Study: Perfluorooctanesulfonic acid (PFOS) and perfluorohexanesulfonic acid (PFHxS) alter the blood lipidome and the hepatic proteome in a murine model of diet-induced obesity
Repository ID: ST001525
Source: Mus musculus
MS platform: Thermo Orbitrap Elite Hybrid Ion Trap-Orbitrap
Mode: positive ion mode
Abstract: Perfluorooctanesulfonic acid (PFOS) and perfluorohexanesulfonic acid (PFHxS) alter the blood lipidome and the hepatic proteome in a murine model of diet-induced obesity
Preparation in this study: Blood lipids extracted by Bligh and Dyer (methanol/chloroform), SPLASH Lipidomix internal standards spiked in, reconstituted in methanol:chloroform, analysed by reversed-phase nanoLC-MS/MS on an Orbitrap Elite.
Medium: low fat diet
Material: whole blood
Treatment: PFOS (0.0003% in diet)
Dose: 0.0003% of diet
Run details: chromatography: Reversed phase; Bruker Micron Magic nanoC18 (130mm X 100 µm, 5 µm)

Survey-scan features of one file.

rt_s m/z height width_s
3195 790.491 2.0e3 100
3195 826.527 1.4e3 80
3195 846.564 1.3e3 78
3195 472.134 1.3e3 21
3195 677.396 1.3e3 76
3199 449.149 8.2e3 29
3199 802.538 1.4e3 70
3199 394.089 1.3e3 15
3199 702.439 1.3e3 66
3199 903.589 1.1e3 54
3199 799.505 1.1e3 55
3199 890.089 1.0e3 42
3204 859.561 3.2e3 118
3204 724.453 2.0e3 133
3204 817.041 1.1e3 22
3208 851.251 1.1e4 108
3208 782.226 4.0e3 82
3208 767.002 2.3e3 88
3208 546.283 1.9e3 90
3208 678.447 1.3e3 71
3208 391.284 1.3e3 49
3208 811.028 1.2e3 73
3208 583.324 1.1e3 110
3208 839.054 1.0e3 42
3210 722.975 2.2e3 114
3210 881.575 1.9e3 114
3210 802.036 1.7e3 83
3210 824.049 1.7e3 80
3210 788.511 1.6e3 33
3210 868.075 1.5e3 71
3210 703.214 1.3e3 72
3210 806.206 1.2e3 37
3212 744.487 2.9e3 87
3212 863.564 1.3e3 74
3212 755.479 1.3e3 81
3213 768.480 2.5e3 93
3213 727.484 1.4e3 63
3213 848.540 1.3e3 64
3213 783.226 1.1e3 56
3217 824.551 1.6e3 91
